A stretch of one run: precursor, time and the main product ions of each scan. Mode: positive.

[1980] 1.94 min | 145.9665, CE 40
strong (>30%): 62.3800 67.4884 94.9254 110.4928 112.4950 120.7077 132.2873

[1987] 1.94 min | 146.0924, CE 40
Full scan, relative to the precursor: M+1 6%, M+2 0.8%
strong (>30%): 54.3380 62.3849 62.3882 64.8402 75.2770 86.6258

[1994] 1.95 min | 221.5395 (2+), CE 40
strong (>30%): 58.0658 104.1072
medium (5-30%): 148.0753 160.0756 161.9607 179.9721 204.0868 214.2668
weak (<5%): 105.9352 175.9771

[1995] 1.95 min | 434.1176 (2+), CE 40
strong (>30%): 182.0334 191.0389 272.0650 353.0912 434.1159
medium (5-30%): 85.0289 127.0385 200.0441 263.0598 353.5935

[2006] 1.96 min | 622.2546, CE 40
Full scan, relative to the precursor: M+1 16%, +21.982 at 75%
strong (>30%): 62.4782 300.9604
medium (5-30%): 62.4746 72.0813 84.8054 106.6872 109.3628 118.0868 242.4807

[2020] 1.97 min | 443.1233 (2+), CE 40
strong (>30%): 191.0388 272.0654 277.0005
medium (5-30%): 85.0290 127.0393 182.0338 200.0441 216.9821 272.5678 362.0974

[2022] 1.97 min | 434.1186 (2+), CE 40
strong (>30%): 182.0336 191.0387 263.0602 272.0645 353.0912 434.1150
medium (5-30%): 85.0288 127.0388 300.9539 353.5948

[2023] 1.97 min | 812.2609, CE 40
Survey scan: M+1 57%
strong (>30%): 214.0235 214.0492 300.9596
medium (5-30%): 58.8908 62.0642 160.8449

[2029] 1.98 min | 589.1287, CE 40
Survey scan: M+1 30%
strong (>30%): 170.9964 201.0074 261.0279 276.9997 300.9588 321.0475 423.0794
medium (5-30%): 98.9756 132.9578 279.0388

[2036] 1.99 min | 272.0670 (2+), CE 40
strong (>30%): 182.0338 191.0391 200.0443 272.0650
medium (5-30%): 73.0291 97.0289 98.9759 158.9968 170.9966 263.0605

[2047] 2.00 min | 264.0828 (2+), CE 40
strong (>30%): 122.0714 144.0478
medium (5-30%): 85.0289 118.0864 119.0901 155.0190 183.0509 191.9717 216.5728 245.0512

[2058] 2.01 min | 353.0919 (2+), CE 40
strong (>30%): 182.0336 191.0391 272.0652 353.0925
medium (5-30%): 73.0291 85.0290 127.0386 219.0187 219.9276 263.0609

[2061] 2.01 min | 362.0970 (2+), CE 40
strong (>30%): 85.0289 191.0390 215.0463 258.9833 281.0722 286.9784 343.9985 380.0214
medium (5-30%): 272.0651 300.9578

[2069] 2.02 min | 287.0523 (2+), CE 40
strong (>30%): 85.0288 127.0395 206.0262 217.8490 287.0520
medium (5-30%): 55.9353 69.0342 72.9378 98.9757 300.9572

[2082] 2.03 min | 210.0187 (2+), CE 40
strong (>30%): 105.9352 129.0183 147.0290 149.9611 157.0132 166.0478 167.9716 175.0239
medium (5-30%): 55.9352 139.0029

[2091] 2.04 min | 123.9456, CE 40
strong (>30%): 53.3809 58.9736 60.3726 62.3765 71.8714 80.0500 81.7487

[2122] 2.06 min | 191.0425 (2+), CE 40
strong (>30%): 114.9844 130.9791 145.9666 148.0757 148.9897 158.9742 162.9689 163.9771 176.9848 177.9565

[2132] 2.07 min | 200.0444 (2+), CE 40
strong (>30%): 122.0967 141.0502 164.1072 182.1178
medium (5-30%): 124.0475 136.1122 140.0464 156.0739 183.9124 215.2707

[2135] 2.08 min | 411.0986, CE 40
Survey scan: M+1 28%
strong (>30%): 185.0293 245.0511 300.9566
medium (5-30%): 143.0193 155.0190 167.0197 173.0303 275.0604 305.0714 365.0923

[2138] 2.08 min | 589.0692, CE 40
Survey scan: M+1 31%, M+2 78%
strong (>30%): 214.2234 214.2500 234.9907 277.0008 300.9685 423.0801
medium (5-30%): 132.9583 198.9706 307.0115 337.0219

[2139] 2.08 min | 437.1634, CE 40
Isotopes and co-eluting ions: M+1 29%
strong (>30%): 161.9606 437.1642
medium (5-30%): 55.9352 72.9379 90.9483 145.9664 149.9619 214.2116 214.2506 393.9838

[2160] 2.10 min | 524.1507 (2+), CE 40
strong (>30%): 85.0291 136.0754 182.0347 191.0393 216.4652 272.0659 353.0931 362.0968 443.1234 524.1455

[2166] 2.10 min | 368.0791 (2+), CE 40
strong (>30%): 272.0653
medium (5-30%): 73.0288 85.0288 155.0281 182.0338 191.0390 213.9885 214.0149 272.5685 300.9796

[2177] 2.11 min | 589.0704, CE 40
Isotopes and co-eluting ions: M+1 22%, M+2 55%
strong (>30%): 132.9583 174.9690 186.9692 198.9686 234.9897 277.0005 300.9626 423.0809
medium (5-30%): 170.9969 307.0117

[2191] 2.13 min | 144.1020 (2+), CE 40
strong (>30%): 84.9603 218.3481 218.3734
medium (5-30%): 55.9354 62.3633 64.7179 68.7933 85.0289 265.0534 283.0842

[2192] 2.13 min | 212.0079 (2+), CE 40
strong (>30%): 89.0076 101.9971 110.0602 111.0022 134.0047 144.0068 156.9968 158.9950 180.0001 214.1723

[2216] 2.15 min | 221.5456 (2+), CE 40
strong (>30%): 58.0659 104.1074
medium (5-30%): 148.0758 160.0757
weak (<5%): 72.9376 74.0605 105.9345 111.0801 175.0874 175.9771

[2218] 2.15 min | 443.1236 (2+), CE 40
strong (>30%): 191.0388 272.0654 362.0971
medium (5-30%): 85.0289 127.0389 182.0339 272.5673 277.0009 281.0711 300.9544

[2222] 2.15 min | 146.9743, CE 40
strong (>30%): 68.9976 87.0083 129.0183
medium (5-30%): 59.9197 119.0495 125.9983

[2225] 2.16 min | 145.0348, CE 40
strong (>30%): 84.9606 130.9822
medium (5-30%): 57.0229

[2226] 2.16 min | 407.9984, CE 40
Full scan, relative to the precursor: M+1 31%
strong (>30%): 214.2624
medium (5-30%): 55.9351 72.9377 161.0392 163.0184 215.0151 229.0291 300.9691 319.0218 391.0057

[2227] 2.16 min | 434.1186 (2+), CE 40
strong (>30%): 182.0339 191.0392 214.2455 263.0601 353.0924 434.1142
medium (5-30%): 214.2859 219.0178 272.0643 353.5934

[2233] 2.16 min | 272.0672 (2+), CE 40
strong (>30%): 182.0337 191.0391 200.0444 272.0654
medium (5-30%): 73.0291 85.0290 98.9758 146.0231 158.9968 170.9967

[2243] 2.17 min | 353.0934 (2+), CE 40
strong (>30%): 191.0384 215.0742 272.0653 353.0921
medium (5-30%): 57.0343 85.0291 170.9973 182.0332 263.0601 300.9600

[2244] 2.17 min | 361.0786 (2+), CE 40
strong (>30%): 69.0340 85.0292 97.0287 127.0394 145.0497 191.0398 216.8865 272.0661 281.0709
medium (5-30%): 300.9629

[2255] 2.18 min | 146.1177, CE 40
strong (>30%): 68.9977 87.0081 129.0184
medium (5-30%): 55.9352 76.9371 84.9113 116.0566 119.0495

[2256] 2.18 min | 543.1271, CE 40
strong (>30%): 543.1320
medium (5-30%): 381.0795 382.0185
weak (<5%): 72.9377 131.9507 215.9731 261.0286 277.7813 300.9628 385.2999

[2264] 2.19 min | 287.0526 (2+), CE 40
strong (>30%): 69.0342 85.0290 98.9759 127.0391 174.0179 197.0207 206.0263 216.9620 287.0538 291.0028

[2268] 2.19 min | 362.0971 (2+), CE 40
strong (>30%): 85.0291 127.0392 191.0383 200.0439 216.8325 281.0708
medium (5-30%): 158.9971 182.0345 261.0285 272.0648

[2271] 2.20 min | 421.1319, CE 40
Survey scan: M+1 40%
strong (>30%): 421.1316
medium (5-30%): 208.8837 220.9205 300.9849
weak (<5%): 90.9482 130.9787 158.9745 180.8879 197.8897 376.9241

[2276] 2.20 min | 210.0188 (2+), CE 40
strong (>30%): 129.0184 139.0027 147.0289 157.0133 175.0239
medium (5-30%): 105.9351 149.9611 166.0476 167.9718 216.8125

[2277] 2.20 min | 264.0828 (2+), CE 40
strong (>30%): 72.9377 122.0714 191.9717 215.8405 245.9460
medium (5-30%): 90.9482 144.0478 165.9922 173.9605 217.9503

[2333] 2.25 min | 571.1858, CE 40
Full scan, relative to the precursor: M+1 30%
strong (>30%): 571.1848
medium (5-30%): 214.1625 295.0386 300.9581 307.1001

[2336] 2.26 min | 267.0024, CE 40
strong (>30%): 136.0618
weak (<5%): 124.9912 143.0014 161.0125 177.0549 226.8939 248.9927 267.0029

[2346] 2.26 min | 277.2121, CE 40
strong (>30%): 56.9656 124.9912 143.0016 160.1333 161.0123 165.9925 205.0021 205.9874 223.0129 248.9921

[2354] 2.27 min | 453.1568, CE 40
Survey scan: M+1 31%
strong (>30%): 453.1580
weak (<5%): 56.9461 291.1048 300.9459 300.9807 311.0372

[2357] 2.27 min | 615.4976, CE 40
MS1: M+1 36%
strong (>30%): 215.9946 216.0210 300.9500 615.4943
medium (5-30%): 74.9270 79.9552 139.0417 188.8947 252.1818 300.9841

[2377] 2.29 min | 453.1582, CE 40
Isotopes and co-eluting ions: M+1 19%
strong (>30%): 453.1582
medium (5-30%): 217.1891 217.2157
weak (<5%): 73.0245 158.9748 291.1051 300.9536 399.2561 432.9249 439.8441

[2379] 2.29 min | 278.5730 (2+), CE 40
strong (>30%): 55.9352 72.9377 84.0450 90.9483 130.0499 147.9817 149.0235 165.9925 205.9875
medium (5-30%): 132.9585

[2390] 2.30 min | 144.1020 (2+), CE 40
strong (>30%): 62.3427 67.1583 84.9604 219.0162 219.0418
medium (5-30%): 53.8912 56.5117 71.1687 78.9815

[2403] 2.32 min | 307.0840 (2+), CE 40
strong (>30%): 76.0221 84.0449 130.0500 162.0219 179.0486
medium (5-30%): 116.0166 142.0319 144.0113 231.0437 233.0591

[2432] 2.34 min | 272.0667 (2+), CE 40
strong (>30%): 98.9758 182.0334 191.0389 200.0446 272.0651
medium (5-30%): 73.0292 158.9966 170.9967 176.0229 218.7670

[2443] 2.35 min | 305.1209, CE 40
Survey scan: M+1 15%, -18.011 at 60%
strong (>30%): 305.1190
medium (5-30%): 55.9351 72.9375 127.0390 131.9502 160.1327 218.8691 227.9712 241.9502 300.9572

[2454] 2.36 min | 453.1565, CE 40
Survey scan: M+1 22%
strong (>30%): 453.1579
medium (5-30%): 300.9818
weak (<5%): 74.9621 92.9786 377.8044

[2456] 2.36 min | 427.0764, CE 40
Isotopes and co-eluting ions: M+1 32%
strong (>30%): 201.0080 214.2370 261.0283
medium (5-30%): 98.9756 136.0617 158.9967 170.9971 182.9975 321.0483 427.0756

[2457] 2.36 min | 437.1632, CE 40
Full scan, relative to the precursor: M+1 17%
strong (>30%): 217.8105 437.1610
medium (5-30%): 300.9638

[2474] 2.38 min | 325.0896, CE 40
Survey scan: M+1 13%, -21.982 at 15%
strong (>30%): 215.8408 325.0900
medium (5-30%): 85.0290 97.0282 127.0389 156.9834 220.8666 300.9393 300.9731 310.9015

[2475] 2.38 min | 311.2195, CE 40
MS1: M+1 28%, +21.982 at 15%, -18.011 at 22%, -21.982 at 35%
strong (>30%): 311.2190
medium (5-30%): 121.0645 220.8671 300.9483
weak (<5%): 55.9352

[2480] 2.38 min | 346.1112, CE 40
strong (>30%): 215.2521 229.1553 346.1139
medium (5-30%): 72.9378 113.0348 187.0046 215.0685 246.0965 300.9635 329.0299

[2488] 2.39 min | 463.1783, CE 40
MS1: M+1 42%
strong (>30%): 300.9535 463.1779
medium (5-30%): 82.8735 102.9748 230.2134 243.8242 296.1310 375.9543 396.3018

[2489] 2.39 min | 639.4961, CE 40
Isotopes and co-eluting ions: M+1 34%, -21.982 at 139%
strong (>30%): 217.4494 639.4944
medium (5-30%): 50.7457 55.8259 62.3707 100.6557 136.5323 248.8815 251.3375 300.9499

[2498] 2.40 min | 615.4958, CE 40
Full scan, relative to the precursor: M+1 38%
strong (>30%): 615.4951
medium (5-30%): 70.8808 300.9574 446.4161 475.1019

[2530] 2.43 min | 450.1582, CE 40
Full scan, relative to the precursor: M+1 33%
strong (>30%): 450.1577
medium (5-30%): 90.9487 114.8747 300.9500

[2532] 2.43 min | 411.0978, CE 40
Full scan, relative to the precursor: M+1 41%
strong (>30%): 245.0497 300.9518
medium (5-30%): 101.0080 101.0426 143.0189 185.0296 208.8821 225.0242

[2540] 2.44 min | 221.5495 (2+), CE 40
strong (>30%): 58.0659 175.0868
medium (5-30%): 55.9351 72.9379 90.9482 104.1073 130.0653 132.0444 148.0757 158.0602

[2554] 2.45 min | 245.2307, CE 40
strong (>30%): 113.0348
medium (5-30%): 55.9351 183.9121 227.9377 245.2279
weak (<5%): 59.0319 114.0382 133.0498 201.9232 213.9218

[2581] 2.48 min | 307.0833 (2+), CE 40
strong (>30%): 84.0449 130.0500
medium (5-30%): 76.0222 76.0399 162.0222 177.0330 179.0485 214.8211 231.0434 355.0739

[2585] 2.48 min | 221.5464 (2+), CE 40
strong (>30%): 58.0658 175.0868
medium (5-30%): 72.9378 90.9481 104.1074 130.0651 148.0757 157.0763 158.0601 160.0755

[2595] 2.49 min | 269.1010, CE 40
strong (>30%): 136.0616 137.0663
weak (<5%): 110.0713

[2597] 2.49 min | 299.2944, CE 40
strong (>30%): 57.0705 70.0655 140.0674 183.9125 299.2949
medium (5-30%): 55.9351 72.9379 83.0858 84.0446 124.0756

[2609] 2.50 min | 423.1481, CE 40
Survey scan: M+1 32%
strong (>30%): 423.1476
medium (5-30%): 60.9563 64.0952 119.1390 188.0437 208.8835 296.8015 300.9518

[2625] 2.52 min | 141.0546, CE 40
strong (>30%): 54.3241 62.3697 93.9368 122.4114 130.9820

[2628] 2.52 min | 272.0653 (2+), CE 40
strong (>30%): 158.0126 176.0234 182.0339 191.0392 200.0447 272.0650
medium (5-30%): 73.0288 216.8912 219.0183 243.9900

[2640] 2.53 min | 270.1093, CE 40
strong (>30%): 136.0618 137.0669
medium (5-30%): 55.9352 57.9356 138.0692 183.9129 196.9200 226.9512 255.8810 270.1097

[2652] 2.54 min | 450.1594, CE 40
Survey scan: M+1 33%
strong (>30%): 216.9716 450.1573
medium (5-30%): 216.9453 300.9753

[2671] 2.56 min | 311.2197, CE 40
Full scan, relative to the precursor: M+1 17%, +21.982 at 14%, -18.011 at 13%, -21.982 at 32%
strong (>30%): 311.2191
medium (5-30%): 55.9351 183.9133 220.8464 220.8679 221.9282 239.9388 297.9454 300.9681
weak (<5%): 233.8979

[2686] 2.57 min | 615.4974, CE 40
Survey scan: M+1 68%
strong (>30%): 615.4950
medium (5-30%): 67.0480 185.8130 232.8821 300.9567 307.8691 482.0128 497.7479

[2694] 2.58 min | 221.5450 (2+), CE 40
strong (>30%): 58.0659
medium (5-30%): 72.9377 90.9482 104.1073 130.0653 132.0446 158.0601 174.9915 175.0868 216.2710

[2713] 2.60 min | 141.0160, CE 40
strong (>30%): 61.0902 80.9454 116.9661 130.9818

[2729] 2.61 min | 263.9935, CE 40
strong (>30%): 55.9350 72.9376 81.0702 90.9479 95.0859 122.0712 148.0481 191.9716 208.8842 245.2267

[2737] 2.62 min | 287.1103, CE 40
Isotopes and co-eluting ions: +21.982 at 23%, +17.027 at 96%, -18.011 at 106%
strong (>30%): 287.1088
medium (5-30%): 55.9352 72.9379 81.0340 99.9480 140.9511 155.9747 259.9862 263.9031 272.8341

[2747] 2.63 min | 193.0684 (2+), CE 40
strong (>30%): 118.9428 132.9794 136.0617 136.9530 164.9855 170.0655 174.9917 178.9568
medium (5-30%): 90.9482 150.9901

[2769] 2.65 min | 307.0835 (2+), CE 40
strong (>30%): 84.0450 130.0500
medium (5-30%): 76.0222 76.0400 177.0330 179.0488 231.0439 235.0207 275.5674 355.0741

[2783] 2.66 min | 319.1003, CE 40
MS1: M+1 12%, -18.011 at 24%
strong (>30%): 319.0998
medium (5-30%): 72.9379 157.0477 208.8841 218.8694
weak (<5%): 55.9354 128.0700 273.0927 282.2969 314.8113

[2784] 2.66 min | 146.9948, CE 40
strong (>30%): 119.0495
medium (5-30%): 69.9346 91.0548

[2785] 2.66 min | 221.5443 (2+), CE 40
strong (>30%): 58.0659 175.0869
medium (5-30%): 55.9352 72.9378 90.9482 104.1075 130.0655 148.0761 158.0602 160.0754

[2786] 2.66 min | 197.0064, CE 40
strong (>30%): 55.9353 95.0494 105.9354 123.9455 132.9797 137.0599 151.0396 157.0184 168.9258 186.9365

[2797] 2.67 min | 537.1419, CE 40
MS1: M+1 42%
strong (>30%): 282.2795 299.3047 300.9653 537.1462
medium (5-30%): 281.2937

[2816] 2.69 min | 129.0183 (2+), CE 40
strong (>30%): 215.9997
medium (5-30%): 62.3842 72.9377 83.4086 97.1273 109.0526 113.6235

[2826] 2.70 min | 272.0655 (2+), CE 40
strong (>30%): 98.9756 158.0126 176.0233 182.0332 191.0391 200.0448 216.8918 217.6907 243.9905 272.0655

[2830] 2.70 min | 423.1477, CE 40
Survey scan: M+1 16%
strong (>30%): 423.1475
medium (5-30%): 144.9771
weak (<5%): 53.9997 167.8813 208.8841 255.2798 300.9469 404.1114

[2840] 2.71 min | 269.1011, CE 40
strong (>30%): 136.0618 137.0664
weak (<5%): 110.0716

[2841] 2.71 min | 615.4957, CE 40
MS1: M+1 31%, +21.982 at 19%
strong (>30%): 615.4937
medium (5-30%): 125.0179 173.0689 300.9449 539.7282

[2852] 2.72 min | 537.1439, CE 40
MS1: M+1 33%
strong (>30%): 282.2791 537.1412
medium (5-30%): 126.0641 144.0699 281.2944 289.3579 299.3062 300.9504

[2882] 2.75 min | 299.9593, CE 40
strong (>30%): 55.9351 57.0706 70.0660 71.0862 183.9128 185.9282 193.0336 203.9379 239.9404 258.9019

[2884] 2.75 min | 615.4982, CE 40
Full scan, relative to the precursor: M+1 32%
strong (>30%): 215.1457 615.4918
medium (5-30%): 81.8807 121.1013 142.0753 251.3044 289.0576 300.9586 508.4577

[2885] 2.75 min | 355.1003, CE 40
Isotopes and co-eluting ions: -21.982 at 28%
strong (>30%): 215.1275 215.1662 300.9684
medium (5-30%): 91.0577 132.8669 177.0345 213.9136 215.2033 337.8724

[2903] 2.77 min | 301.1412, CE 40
strong (>30%): 216.8498 216.8749 258.0523
medium (5-30%): 55.9349 117.9168 131.8272 148.1658 203.1929 273.0292 286.0463

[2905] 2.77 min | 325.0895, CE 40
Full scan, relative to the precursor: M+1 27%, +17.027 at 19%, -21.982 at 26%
strong (>30%): 325.0899
medium (5-30%): 55.9350 85.0289 215.9472 300.9719

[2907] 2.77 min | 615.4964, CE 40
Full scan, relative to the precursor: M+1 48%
strong (>30%): 615.4933
medium (5-30%): 78.1098 94.8951 99.8791 105.1114 216.2202 269.9990 300.9434 300.9834 407.0655

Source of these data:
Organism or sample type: Triticum aestivum
Acquired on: Thermo Q Exactive HF-X Orbitrap
Material: grain
Strain: Zhoumai 22
Extract: 80% methanol
Method: positive polarity, C18
This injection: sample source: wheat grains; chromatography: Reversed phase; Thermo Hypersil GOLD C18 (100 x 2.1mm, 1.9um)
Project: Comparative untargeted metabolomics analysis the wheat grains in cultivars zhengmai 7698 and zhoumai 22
